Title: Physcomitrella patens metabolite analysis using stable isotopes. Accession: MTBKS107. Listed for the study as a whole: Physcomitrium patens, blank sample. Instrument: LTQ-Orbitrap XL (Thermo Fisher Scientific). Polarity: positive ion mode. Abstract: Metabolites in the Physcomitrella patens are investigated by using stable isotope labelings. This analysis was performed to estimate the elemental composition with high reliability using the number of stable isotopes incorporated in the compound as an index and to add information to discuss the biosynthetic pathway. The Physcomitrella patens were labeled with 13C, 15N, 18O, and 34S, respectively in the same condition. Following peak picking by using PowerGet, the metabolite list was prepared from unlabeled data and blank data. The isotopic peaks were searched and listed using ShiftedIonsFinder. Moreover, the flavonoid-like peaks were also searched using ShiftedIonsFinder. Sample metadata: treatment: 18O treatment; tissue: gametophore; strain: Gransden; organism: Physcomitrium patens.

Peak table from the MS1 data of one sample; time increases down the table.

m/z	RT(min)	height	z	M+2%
400.593	22.23	2.4e4	2	-
217.074	22.23	2.0e4	-	-
374.146	22.23	1.9e4	-	-
341.161	22.23	1.6e4	-	-
419.151	22.23	1.4e4	-	-
401.595	22.27	2.6e4	2	-
402.597	22.27	1.5e4	-	-
102.092	22.31	1.1e5	-	-
635.271	22.35	3.6e4	1	10
410.202	22.44	6.3e4	-	-
438.197	22.44	5.5e4	1	-
366.176	22.44	5.4e4	-	-
167.013	22.44	3.6e4	-	-
141.959	22.44	3.6e4	-	-
125.986	22.44	1.4e4	-	-
416.374	22.44	1.4e4	-	-
342.249	22.48	1.6e4	-	-
492.244	22.52	1.8e4	-	-
181.122	22.57	4.3e4	1	-
183.127	22.57	3.5e4	-	-
475.217	22.57	3.0e4	-	-
445.170	22.57	2.0e4	-	-
462.197	22.57	1.6e4	-	-
349.150	22.64	4.0e4	1	-
360.184	22.64	2.1e4	-	-
408.213	22.68	8.6e4	1	-
367.160	22.68	8.1e4	1	-
719.449	22.68	5.9e4	-	-
404.155	22.68	5.7e4	1	-
231.050	22.68	2.5e4	-	-
392.218	22.71	1.1e5	1	5
360.214	22.71	5.0e4	1	-
286.274	22.71	3.3e4	1	14
360.206	22.71	2.4e4	-	-
145.122	22.74	3.5e4	-	-
287.233	22.74	2.9e4	-	-
547.286	22.74	1.8e4	-	-
288.290	22.78	5.7e4	1	22
415.157	22.78	3.1e4	-	-
635.271	22.78	2.4e4	-	-
